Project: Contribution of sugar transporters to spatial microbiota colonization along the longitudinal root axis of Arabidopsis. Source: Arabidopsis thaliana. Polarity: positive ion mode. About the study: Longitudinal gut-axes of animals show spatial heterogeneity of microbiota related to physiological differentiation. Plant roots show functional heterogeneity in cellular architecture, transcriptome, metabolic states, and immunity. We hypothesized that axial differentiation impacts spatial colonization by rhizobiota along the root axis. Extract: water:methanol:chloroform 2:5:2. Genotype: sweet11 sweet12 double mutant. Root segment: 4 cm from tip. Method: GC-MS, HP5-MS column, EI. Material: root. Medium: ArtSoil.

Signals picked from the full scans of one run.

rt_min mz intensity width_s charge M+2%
5.37 90.0 1.1e4 2 - -
5.39 216.0 1.0e4 2 1 10
5.39 73.1 3.8e5 3 1 21
5.39 200.0 3.4e5 1 1 4
5.39 108.0 4.3e4 1 1 -
5.39 89.0 4.2e4 2 - -
5.39 199.0 3.4e4 2 - -
5.39 88.1 3.0e4 2 - -
5.39 80.0 2.4e4 2 - -
5.39 81.0 1.8e4 2 - -
5.39 157.0 1.4e4 1 1 -
5.39 119.1 1.4e4 2 - -
5.39 104.0 1.2e4 3 - -
5.39 177.1 1.1e4 2 1 11
5.39 123.0 1.0e4 1 - -
5.39 125.0 9.6e3 1 - -
5.40 147.1 4.0e5 2 1 8
5.40 191.1 5.7e4 2 1 12
5.40 66.0 2.1e4 2 - -
5.40 133.0 1.7e4 2 - -
5.41 207.0 1.6e4 2 1 12
5.41 281.0 5.2e4 1 1 19
5.41 263.1 3.6e4 1 1 28
5.41 205.0 1.4e4 1 1 -
5.41 175.0 9.4e3 1 1 -
5.42 221.1 1.3e5 1 1 13
5.42 262.1 8.5e3 1 - -
5.48 126.0 1.2e4 2 - -
5.49 132.1 1.2e4 2 - -
5.54 155.0 2.4e4 1 1 6
5.54 81.0 2.1e4 1 - -
5.55 117.1 1.1e4 1 - -
5.56 89.0 1.8e4 2 1 -
5.56 84.1 1.0e4 2 - -
5.61 113.0 3.5e4 1 1 8
5.64 281.0 2.5e4 1 1 18
5.68 89.0 1.2e4 2 - -
5.68 84.1 1.1e4 1 - -
5.70 104.0 9.6e3 1 - -
5.88 131.1 5.5e4 2 1 -
